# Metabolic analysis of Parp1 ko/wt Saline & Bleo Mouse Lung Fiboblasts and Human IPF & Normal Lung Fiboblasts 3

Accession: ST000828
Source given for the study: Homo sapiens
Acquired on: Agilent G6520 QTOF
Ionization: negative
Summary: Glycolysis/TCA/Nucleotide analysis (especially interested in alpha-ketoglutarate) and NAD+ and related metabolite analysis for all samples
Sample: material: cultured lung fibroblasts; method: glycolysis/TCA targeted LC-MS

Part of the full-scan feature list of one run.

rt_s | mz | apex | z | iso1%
967 | 153.067 | 8.8e2 | - | -
968 | 673.479 | 2.8e3 | - | -
968 | 260.090 | 2.0e3 | - | -
968 | 499.200 | 1.4e3 | - | -
968 | 350.038 | 1.2e3 | - | -
968 | 1002.157 | 1.1e3 | - | -
968 | 179.045 | 9.9e2 | - | -
968 | 654.112 | 9.7e2 | - | -
968 | 543.235 | 9.5e2 | - | -
968 | 699.492 | 9.2e2 | - | -
968 | 127.050 | 8.0e2 | - | -
969 | 386.015 | 3.1e3 | - | -
969 | 647.462 | 2.4e3 | - | -
969 | 193.098 | 2.3e3 | - | -
969 | 145.056 | 1.2e3 | - | -
969 | 379.214 | 1.2e3 | - | -
969 | 393.239 | 9.8e2 | - | -
969 | 344.202 | 9.3e2 | - | -
969 | 406.176 | 9.3e2 | - | -
969 | 380.005 | 9.2e2 | - | -
969 | 560.336 | 7.6e2 | - | -
970 | 248.579 | 2.0e3 | - | -
970 | 341.268 | 1.1e3 | - | -
970 | 388.011 | 1.1e3 | - | -
970 | 403.202 | 1.0e3 | - | -
970 | 727.024 | 8.3e2 | - | -
971 | 403.986 | 2.5e3 | - | -
971 | 417.963 | 2.3e3 | - | -
971 | 359.177 | 2.0e3 | - | -
971 | 674.482 | 1.1e3 | - | -
972 | 488.284 | 2.5e3 | 1 | 41
972 | 497.167 | 2.3e3 | - | -
972 | 315.181 | 1.1e3 | - | -
972 | 475.920 | 8.9e2 | - | -
973 | 171.137 | 1.2e3 | - | -
973 | 193.052 | 9.4e2 | - | -
973 | 217.999 | 7.7e2 | - | -
974 | 331.174 | 2.3e3 | - | -
974 | 411.150 | 2.3e3 | - | -
974 | 455.174 | 1.5e3 | - | -
